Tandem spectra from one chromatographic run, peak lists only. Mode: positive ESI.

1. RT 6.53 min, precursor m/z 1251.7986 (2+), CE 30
strong (>30%): 184.0731
medium (5-30%): 524.3110 525.3191 665.4524 666.4556 667.4569 789.4493 827.5446 848.5181 849.5204 850.5256
weak (<5%): 185.0776 417.1263 790.4426

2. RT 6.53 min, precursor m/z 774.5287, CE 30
strong (>30%): 184.0732 293.2135 633.5048
medium (5-30%): 90.0665 95.0857 263.8430

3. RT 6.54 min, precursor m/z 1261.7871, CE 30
strong (>30%): 146.9818 184.0735 665.4545 666.4606 667.4604
medium (5-30%): 133.8730 235.7755 444.6583 531.9609 590.6840 652.7892 789.4575 790.4431 849.5235

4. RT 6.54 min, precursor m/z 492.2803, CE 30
strong (>30%): 63.0531 224.2524 435.8070 474.1793

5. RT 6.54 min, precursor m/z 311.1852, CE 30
strong (>30%): 51.4980 59.7429 63.3885 104.0775 114.6468 119.2388 145.0977

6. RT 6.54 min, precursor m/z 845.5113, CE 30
strong (>30%): 184.0735 524.3149
medium (5-30%): 124.9995 181.0255 341.1777 379.7760 525.3209 672.6481

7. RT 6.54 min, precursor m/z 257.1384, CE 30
strong (>30%): 81.9809 92.8708 96.4002 108.7056

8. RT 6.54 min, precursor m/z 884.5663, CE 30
strong (>30%): 184.0732
weak (<5%): 826.5383

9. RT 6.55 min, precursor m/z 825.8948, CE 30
strong (>30%): 184.0734

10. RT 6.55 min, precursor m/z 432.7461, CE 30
strong (>30%): 53.1527 182.5345 186.4144 341.1797
medium (5-30%): 72.2089 100.2003

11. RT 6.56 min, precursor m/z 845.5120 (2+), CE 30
strong (>30%): 184.0733 524.3148
medium (5-30%): 232.0031 341.1798 525.3180 644.4794 864.4833 865.4851 1166.7292 1167.7216

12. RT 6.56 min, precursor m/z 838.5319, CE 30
strong (>30%): 184.0731
weak (<5%): 524.3111

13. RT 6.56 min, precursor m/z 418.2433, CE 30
strong (>30%): 56.5582 64.5318 75.4174 109.4699 118.4068 213.7780 358.4140

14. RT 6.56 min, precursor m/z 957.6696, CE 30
strong (>30%): 184.0729
medium (5-30%): 108.1446 118.5571 136.9479 178.5523 270.3617 316.6486

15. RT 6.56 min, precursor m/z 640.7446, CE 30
strong (>30%): 103.3918 442.1793

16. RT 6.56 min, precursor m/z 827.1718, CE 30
strong (>30%): 184.0733
weak (<5%): 185.0766

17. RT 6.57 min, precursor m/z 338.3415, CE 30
strong (>30%): 54.1687 58.7026 69.5923 91.7715 120.1267 127.6218 155.6439 338.3386

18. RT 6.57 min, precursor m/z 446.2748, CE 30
strong (>30%): 65.4904 92.1417 149.2842 186.4552 202.1066 285.7188 438.4591

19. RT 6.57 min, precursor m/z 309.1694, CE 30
strong (>30%): 66.1109 108.0892 189.4454 204.7068 230.8108

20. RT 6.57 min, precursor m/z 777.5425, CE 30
strong (>30%): 184.0732
medium (5-30%): 185.0766
weak (<5%): 86.0962

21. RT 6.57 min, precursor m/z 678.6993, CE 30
strong (>30%): 98.8851 119.0849 223.1675 223.2312 248.7678

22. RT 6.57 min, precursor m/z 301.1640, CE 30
strong (>30%): 79.2793 83.0979 107.1312 164.4317 278.4287

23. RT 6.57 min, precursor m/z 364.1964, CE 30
strong (>30%): 73.6896 264.5874 293.8222

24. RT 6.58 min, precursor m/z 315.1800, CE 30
strong (>30%): 64.0477 75.9191

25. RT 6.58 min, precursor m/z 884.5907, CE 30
strong (>30%): 184.0732

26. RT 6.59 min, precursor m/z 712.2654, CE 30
strong (>30%): 80.3839 126.1580 129.6613 155.4317 184.0719 350.3820

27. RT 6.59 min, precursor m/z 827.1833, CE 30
strong (>30%): 184.0735
weak (<5%): 185.0766

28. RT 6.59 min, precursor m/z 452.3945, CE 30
strong (>30%): 57.7826 79.2768 90.6191 182.4194 396.0414 422.0104

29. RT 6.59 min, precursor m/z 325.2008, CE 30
strong (>30%): 74.8016 98.0924 102.4563 113.2066 163.9200 166.3009 188.5198 203.9653

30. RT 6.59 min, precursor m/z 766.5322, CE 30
strong (>30%): 184.0733
medium (5-30%): 185.0772 244.2512

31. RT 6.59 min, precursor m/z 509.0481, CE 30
strong (>30%): 64.6042 67.3430 305.8116 327.9120

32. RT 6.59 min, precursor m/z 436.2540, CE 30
strong (>30%): 111.9494 154.9794 184.7759 217.2493

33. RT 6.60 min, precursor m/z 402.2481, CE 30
strong (>30%): 70.0209 283.8640 295.9914 311.1239 371.3336

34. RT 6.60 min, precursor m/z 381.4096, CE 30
strong (>30%): 84.1627 102.4882 141.3692 149.8259 209.3530

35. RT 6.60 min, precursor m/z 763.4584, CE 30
strong (>30%): 184.0731
medium (5-30%): 84.1164 143.0539 194.1783

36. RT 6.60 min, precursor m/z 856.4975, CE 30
strong (>30%): 184.0735
medium (5-30%): 97.1209 131.0603 524.3159 525.3181 526.3238

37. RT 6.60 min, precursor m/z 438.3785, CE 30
strong (>30%): 60.8377 66.7797 97.4413 120.1573 120.9246 145.7484 400.0351

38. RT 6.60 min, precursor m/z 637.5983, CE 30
strong (>30%): 73.9142 123.6694

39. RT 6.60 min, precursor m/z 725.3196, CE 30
strong (>30%): 78.0582 184.0739 264.0917 290.7517 469.0368 664.6362

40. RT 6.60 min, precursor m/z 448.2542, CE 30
strong (>30%): 68.7325 94.2113 131.9585 161.6073 168.2120 258.4066

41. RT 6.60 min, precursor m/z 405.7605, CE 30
strong (>30%): 52.6946 100.6486 228.2697 358.5689

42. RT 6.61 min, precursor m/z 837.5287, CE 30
strong (>30%): 184.0732
medium (5-30%): 146.9816 524.3138 665.4534 666.4589
weak (<5%): 125.0004 185.0771

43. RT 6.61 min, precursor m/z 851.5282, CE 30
strong (>30%): 146.9820 184.0728 667.4614 668.4667
medium (5-30%): 666.4570 792.4687

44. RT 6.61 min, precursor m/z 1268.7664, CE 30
strong (>30%): 184.0733 524.3137 525.3174
medium (5-30%): 210.0526

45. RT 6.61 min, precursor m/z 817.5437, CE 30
strong (>30%): 184.0732
medium (5-30%): 185.0765 186.0790 431.4596 552.3785
weak (<5%): 86.0965 325.1994 498.4758 577.6241

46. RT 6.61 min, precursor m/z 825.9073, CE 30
strong (>30%): 184.0734

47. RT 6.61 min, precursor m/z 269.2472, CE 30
strong (>30%): 55.3533 82.7262 97.9967 132.4892 159.4428 195.8377

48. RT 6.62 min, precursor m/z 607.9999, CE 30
strong (>30%): 64.3942 88.5299 96.3583 97.6309 148.3226 159.4359 199.7135 206.4131 291.4505 320.4247 387.6790 597.1025

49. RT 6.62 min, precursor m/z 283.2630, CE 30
strong (>30%): 54.7970 77.1881 95.4267 123.0803 145.8897 154.1722

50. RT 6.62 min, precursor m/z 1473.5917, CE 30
strong (>30%): 191.9460 212.3114 772.7261

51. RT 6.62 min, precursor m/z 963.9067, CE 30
strong (>30%): 190.7228 277.9871 347.8692 931.6146

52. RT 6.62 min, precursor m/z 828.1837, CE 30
strong (>30%): 184.0733
medium (5-30%): 185.0765

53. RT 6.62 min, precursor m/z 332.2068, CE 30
strong (>30%): 67.6671 68.0705 76.7775 112.6864 127.7248 145.0121 184.0351

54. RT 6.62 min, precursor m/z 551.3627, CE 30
strong (>30%): 80.9541 83.9867 145.9661 266.9810 445.6615 524.0647

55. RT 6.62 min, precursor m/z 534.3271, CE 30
strong (>30%): 75.7438 101.7133 108.7452 142.3635 201.3647 310.0427 323.6769 352.6115 365.0722

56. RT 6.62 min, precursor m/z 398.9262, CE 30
strong (>30%): 52.2890 78.0688 88.4999 99.4944 204.6460 315.7459 352.9213

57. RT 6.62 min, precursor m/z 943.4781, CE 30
strong (>30%): 184.0732
medium (5-30%): 300.0135 301.0143 524.3173
weak (<5%): 170.9582 206.9977 258.0506 744.0382 826.5395

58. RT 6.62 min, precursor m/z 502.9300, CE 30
strong (>30%): 61.1918 78.7692 197.3367

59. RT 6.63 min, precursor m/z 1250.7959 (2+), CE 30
strong (>30%): 184.0732 665.4550
medium (5-30%): 185.0757 524.3140 525.3164 666.4562 789.4473 790.4540 826.5406 848.5159 849.5203
weak (<5%): 198.0885 667.4605 827.5424

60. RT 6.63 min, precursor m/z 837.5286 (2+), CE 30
strong (>30%): 184.0732
medium (5-30%): 665.4532
weak (<5%): 524.3129 666.4552 789.4509 848.5232

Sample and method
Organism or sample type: Caenorhabditis elegans
MS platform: Thermo Orbitrap ID-X Tribrid
Material: whole worms (day 1 adults)
Time: day 1 adult
Medium: NGM plates with OP50, 51 mM NaCl
Method: positive mode lipidomics, C18
Genotype: wild type
This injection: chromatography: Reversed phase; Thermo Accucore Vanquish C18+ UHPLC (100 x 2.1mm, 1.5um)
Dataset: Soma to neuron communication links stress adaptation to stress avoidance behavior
